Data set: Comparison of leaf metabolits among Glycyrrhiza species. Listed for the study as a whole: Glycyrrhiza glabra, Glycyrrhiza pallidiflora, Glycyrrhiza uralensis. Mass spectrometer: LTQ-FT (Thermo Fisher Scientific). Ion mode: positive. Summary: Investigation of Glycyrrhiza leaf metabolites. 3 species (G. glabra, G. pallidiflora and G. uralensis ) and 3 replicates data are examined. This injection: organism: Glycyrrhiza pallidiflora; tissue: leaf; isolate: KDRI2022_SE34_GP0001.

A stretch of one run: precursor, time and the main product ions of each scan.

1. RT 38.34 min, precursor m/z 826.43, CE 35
ion 275.26: 3 | ion 289.24: 3 | ion 365.16: 3 | ion 411.33: 10 | ion 433.35: 13 | ion 439.28: 15 | ion 451.26: 89 | ion 469.21: 100 | ion 486.86: 4 | ion 591.38: 3 | ion 609.30: 18 | ion 627.21: 91 | ion 644.95: 26 | ion 663.05: 3

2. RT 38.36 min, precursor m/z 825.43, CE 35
ion 275.21: 3 | ion 289.17: 4 | ion 411.29: 10 | ion 433.30: 14 | ion 439.27: 16 | ion 451.28: 97 | ion 469.22: 100 | ion 486.31: 3 | ion 559.43: 2 | ion 591.32: 3 | ion 609.32: 18 | ion 627.19: 90 | ion 644.95: 24 | ion 662.86: 3

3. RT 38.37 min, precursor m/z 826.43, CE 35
ion 275.12: 3 | ion 289.25: 3 | ion 365.22: 3 | ion 411.25: 11 | ion 433.34: 12 | ion 439.28: 14 | ion 451.26: 91 | ion 469.20: 100 | ion 486.97: 3 | ion 559.35: 3 | ion 609.29: 17 | ion 627.21: 85 | ion 644.88: 25 | ion 662.96: 3

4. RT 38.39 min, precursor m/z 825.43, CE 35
ion 289.22: 4 | ion 405.33: 3 | ion 411.28: 10 | ion 433.40: 13 | ion 439.31: 15 | ion 451.25: 91 | ion 469.21: 100 | ion 486.68: 4 | ion 559.35: 4 | ion 591.26: 3 | ion 609.28: 18 | ion 627.20: 87 | ion 644.90: 21 | ion 663.11: 3

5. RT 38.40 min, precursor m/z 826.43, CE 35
ion 411.25: 16 | ion 439.24: 16 | ion 451.26: 89 | ion 469.21: 100 | ion 470.28: 20 | ion 559.25: 19 | ion 609.21: 20 | ion 627.19: 88 | ion 628.17: 21 | ion 644.93: 27 | ion 751.64: 28 | ion 752.57: 26 | ion 781.39: 17 | ion 809.20: 15

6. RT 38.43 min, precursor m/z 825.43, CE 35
ion 289.11: 6 | ion 411.35: 12 | ion 433.37: 14 | ion 439.28: 14 | ion 451.32: 94 | ion 469.22: 100 | ion 559.38: 20 | ion 609.31: 18 | ion 627.20: 91 | ion 645.03: 23 | ion 662.83: 5 | ion 780.52: 8 | ion 781.42: 10 | ion 807.33: 10

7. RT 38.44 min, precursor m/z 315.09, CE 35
ion 167.03: 4 | ion 175.15: 2 | ion 255.09: 8 | ion 259.13: 4 | ion 283.07: 21 | ion 284.16: 2 | ion 287.09: 3 | ion 300.10: 100 | ion 301.11: 10

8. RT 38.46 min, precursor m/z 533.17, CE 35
ion 285.14: 100 | ion 315.16: 3 | ion 371.18: 21

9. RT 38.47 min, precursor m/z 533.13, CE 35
ion 285.11: 100 | ion 315.06: 2 | ion 371.12: 18

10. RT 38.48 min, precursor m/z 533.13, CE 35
ion 285.10: 100 | ion 371.11: 14

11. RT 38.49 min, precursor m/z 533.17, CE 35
ion 285.09: 100 | ion 371.18: 15

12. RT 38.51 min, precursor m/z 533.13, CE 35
ion 285.09: 100 | ion 371.11: 11

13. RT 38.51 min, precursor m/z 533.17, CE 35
ion 285.10: 100 | ion 371.13: 11

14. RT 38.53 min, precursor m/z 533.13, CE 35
ion 285.12: 100 | ion 371.07: 8

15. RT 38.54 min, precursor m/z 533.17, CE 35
ion 285.12: 100 | ion 371.10: 8

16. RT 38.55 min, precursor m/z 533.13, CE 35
ion 285.10: 100 | ion 371.09: 6

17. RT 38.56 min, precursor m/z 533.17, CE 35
ion 285.11: 100 | ion 371.11: 7

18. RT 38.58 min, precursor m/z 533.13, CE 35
ion 285.13: 100 | ion 371.12: 5

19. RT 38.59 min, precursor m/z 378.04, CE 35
ion 309.98: 100

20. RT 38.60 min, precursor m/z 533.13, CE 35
ion 285.11: 100 | ion 371.09: 6

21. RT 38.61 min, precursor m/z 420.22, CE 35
ion 127.06: 9 | ion 137.20: 96 | ion 145.07: 4 | ion 154.02: 14 | ion 230.50: 5 | ion 231.11: 33 | ion 245.22: 3 | ion 248.92: 94 | ion 263.23: 3 | ion 266.06: 5 | ion 284.13: 100 | ion 349.13: 6 | ion 367.07: 5 | ion 385.09: 5

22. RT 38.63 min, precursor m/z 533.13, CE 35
ion 285.12: 100 | ion 371.10: 3

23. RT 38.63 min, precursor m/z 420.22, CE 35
ion 127.03: 9 | ion 137.14: 89 | ion 145.04: 4 | ion 154.10: 11 | ion 230.94: 34 | ion 245.22: 3 | ion 248.91: 84 | ion 263.18: 2 | ion 266.11: 5 | ion 284.13: 100 | ion 349.26: 7 | ion 367.01: 5 | ion 385.14: 6

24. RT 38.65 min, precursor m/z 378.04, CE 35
ion 309.97: 100

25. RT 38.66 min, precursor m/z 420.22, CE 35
ion 127.03: 11 | ion 137.19: 100 | ion 145.01: 4 | ion 154.20: 10 | ion 230.31: 4 | ion 231.03: 35 | ion 248.56: 28 | ion 249.16: 58 | ion 263.17: 7 | ion 266.01: 4 | ion 284.15: 97 | ion 349.28: 9 | ion 367.00: 8 | ion 385.23: 7

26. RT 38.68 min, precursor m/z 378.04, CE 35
ion 309.96: 100

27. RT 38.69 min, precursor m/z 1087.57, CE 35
ion 475.27: 25 | ion 650.92: 32 | ion 679.30: 100 | ion 709.37: 25 | ion 775.42: 28 | ion 817.48: 23 | ion 839.42: 25 | ion 862.27: 86 | ion 863.33: 57 | ion 877.43: 31 | ion 931.33: 30 | ion 1041.37: 50 | ion 1043.45: 75 | ion 1069.38: 73

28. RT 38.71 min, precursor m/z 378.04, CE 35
ion 309.94: 100

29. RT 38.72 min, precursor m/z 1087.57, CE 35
ion 649.29: 17 | ion 677.31: 14 | ion 679.35: 100 | ion 709.24: 32 | ion 731.44: 17 | ion 861.71: 17 | ion 862.36: 46 | ion 863.34: 19 | ion 971.32: 16 | ion 1023.44: 16 | ion 1041.51: 27 | ion 1043.46: 38 | ion 1057.27: 35 | ion 1069.48: 42

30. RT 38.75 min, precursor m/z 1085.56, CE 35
ion 437.54: 30 | ion 485.54: 24 | ion 581.56: 29 | ion 647.47: 47 | ion 651.42: 24 | ion 733.38: 34 | ion 745.16: 25 | ion 785.57: 50 | ion 963.27: 30 | ion 979.94: 43 | ion 1023.35: 46 | ion 1041.45: 100 | ion 1067.28: 26 | ion 1068.24: 66

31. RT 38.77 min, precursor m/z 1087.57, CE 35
ion 445.39: 20 | ion 647.37: 15 | ion 649.33: 21 | ion 651.22: 30 | ion 665.36: 24 | ion 677.34: 16 | ion 679.09: 100 | ion 691.29: 15 | ion 862.22: 71 | ion 863.35: 25 | ion 944.70: 15 | ion 1043.41: 72 | ion 1057.48: 40 | ion 1069.57: 65

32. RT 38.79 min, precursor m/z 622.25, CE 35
ion 339.31: 22 | ion 379.17: 32 | ion 410.35: 16 | ion 411.28: 100 | ion 458.69: 12 | ion 519.61: 11 | ion 535.40: 13 | ion 561.60: 12 | ion 562.38: 18 | ion 577.40: 11 | ion 587.36: 13 | ion 590.20: 32 | ion 591.34: 12 | ion 604.48: 42

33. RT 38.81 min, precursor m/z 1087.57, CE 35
ion 426.98: 14 | ion 649.39: 14 | ion 665.42: 13 | ion 679.24: 100 | ion 681.33: 13 | ion 709.22: 30 | ion 731.96: 14 | ion 862.21: 40 | ion 863.22: 13 | ion 877.36: 16 | ion 925.65: 17 | ion 1043.47: 39 | ion 1057.34: 14 | ion 1069.52: 55

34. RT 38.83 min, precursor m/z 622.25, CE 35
ion 339.15: 69 | ion 356.98: 55 | ion 410.31: 26 | ion 411.37: 100 | ion 562.06: 33 | ion 577.45: 33 | ion 581.46: 22 | ion 587.09: 29 | ion 588.48: 23 | ion 591.22: 23 | ion 592.70: 21 | ion 603.37: 34 | ion 604.25: 51 | ion 605.02: 29

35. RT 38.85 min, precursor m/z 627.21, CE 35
ion 307.09: 15 | ion 339.21: 2 | ion 361.27: 4 | ion 379.17: 100 | ion 583.19: 37 | ion 608.27: 3

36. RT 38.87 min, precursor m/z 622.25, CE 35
ion 379.13: 49 | ion 393.26: 18 | ion 395.08: 19 | ion 409.74: 28 | ion 411.32: 100 | ion 498.43: 22 | ion 535.38: 24 | ion 562.28: 30 | ion 578.29: 35 | ion 590.22: 26 | ion 591.26: 23 | ion 603.71: 37 | ion 604.42: 23 | ion 607.40: 28

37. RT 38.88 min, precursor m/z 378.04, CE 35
ion 309.97: 100

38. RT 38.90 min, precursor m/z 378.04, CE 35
ion 310.00: 100

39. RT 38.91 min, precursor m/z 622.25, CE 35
ion 353.30: 28 | ion 411.31: 54 | ion 442.31: 24 | ion 464.01: 36 | ion 535.15: 42 | ion 562.18: 54 | ion 564.21: 32 | ion 577.37: 89 | ion 578.35: 63 | ion 579.37: 24 | ion 590.02: 49 | ion 594.32: 29 | ion 603.42: 87 | ion 604.20: 100

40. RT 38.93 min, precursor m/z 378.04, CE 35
ion 309.94: 100

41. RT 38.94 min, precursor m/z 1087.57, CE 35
ion 444.92: 13 | ion 640.45: 13 | ion 649.16: 19 | ion 679.29: 64 | ion 709.25: 26 | ion 861.98: 18 | ion 931.53: 14 | ion 999.47: 27 | ion 1001.67: 13 | ion 1023.69: 14 | ion 1041.49: 44 | ion 1043.44: 100 | ion 1057.35: 25 | ion 1069.44: 64

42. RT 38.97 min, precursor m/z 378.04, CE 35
ion 309.95: 100

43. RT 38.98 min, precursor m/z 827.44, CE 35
ion 453.26: 69 | ion 471.20: 59 | ion 561.31: 30 | ion 615.39: 76 | ion 629.18: 48 | ion 695.73: 20 | ion 696.45: 28 | ion 738.63: 19 | ion 752.59: 100 | ion 753.43: 25 | ion 782.75: 23 | ion 783.54: 31 | ion 808.46: 21 | ion 809.35: 39

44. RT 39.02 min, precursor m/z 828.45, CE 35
ion 407.20: 9 | ion 413.31: 16 | ion 435.26: 18 | ion 441.27: 23 | ion 453.26: 100 | ion 471.17: 87 | ion 561.34: 6 | ion 611.31: 15 | ion 615.26: 14 | ion 629.15: 63 | ion 646.87: 25 | ion 753.47: 9 | ion 783.36: 8 | ion 809.39: 7

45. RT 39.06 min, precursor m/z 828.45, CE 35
ion 407.25: 9 | ion 413.20: 12 | ion 435.25: 21 | ion 441.22: 26 | ion 453.27: 100 | ion 471.19: 99 | ion 565.28: 7 | ion 611.28: 16 | ion 615.36: 12 | ion 629.16: 62 | ion 646.93: 18 | ion 753.29: 7 | ion 783.45: 10 | ion 809.44: 8

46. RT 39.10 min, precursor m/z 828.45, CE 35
ion 435.32: 22 | ion 441.19: 25 | ion 453.23: 79 | ion 454.26: 42 | ion 471.24: 100 | ion 472.36: 34 | ion 615.27: 37 | ion 629.21: 57 | ion 630.30: 38 | ion 646.96: 21 | ion 696.82: 21 | ion 753.18: 36 | ion 783.39: 24 | ion 810.27: 28

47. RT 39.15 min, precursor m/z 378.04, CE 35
ion 309.96: 100

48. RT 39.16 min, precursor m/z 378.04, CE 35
ion 309.98: 100

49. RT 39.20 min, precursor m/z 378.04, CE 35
ion 309.99: 100

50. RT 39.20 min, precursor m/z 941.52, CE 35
ion 365.24: 13 | ion 405.24: 15 | ion 423.45: 80 | ion 441.36: 38 | ion 581.34: 100 | ion 599.35: 23 | ion 631.31: 69 | ion 713.34: 79 | ion 760.88: 20 | ion 779.39: 31 | ion 896.32: 23 | ion 897.46: 60 | ion 922.69: 20 | ion 923.51: 42

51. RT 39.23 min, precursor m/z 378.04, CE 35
ion 309.99: 100

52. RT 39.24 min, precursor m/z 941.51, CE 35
ion 405.35: 18 | ion 423.37: 43 | ion 441.24: 23 | ion 469.24: 17 | ion 581.41: 73 | ion 599.39: 28 | ion 631.26: 100 | ion 697.38: 12 | ion 713.48: 91 | ion 779.57: 23 | ion 895.37: 17 | ion 897.50: 74 | ion 909.27: 19 | ion 923.37: 63

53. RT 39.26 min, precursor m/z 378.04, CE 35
ion 309.95: 100

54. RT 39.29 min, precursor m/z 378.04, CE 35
ion 309.98: 100

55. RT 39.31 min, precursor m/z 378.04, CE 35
ion 310.00: 100

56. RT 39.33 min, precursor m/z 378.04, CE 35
ion 309.96: 100

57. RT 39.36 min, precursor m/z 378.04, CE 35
ion 309.97: 100

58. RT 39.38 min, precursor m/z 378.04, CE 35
ion 309.97: 100

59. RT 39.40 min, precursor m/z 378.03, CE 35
ion 309.97: 100

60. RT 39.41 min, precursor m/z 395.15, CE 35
ion 260.00: 4 | ion 295.25: 2 | ion 301.15: 6 | ion 304.45: 13 | ion 305.12: 89 | ion 315.24: 4 | ion 319.14: 23 | ion 323.07: 5 | ion 333.30: 10 | ion 359.23: 15 | ion 363.11: 2 | ion 377.21: 100 | ion 385.70: 2
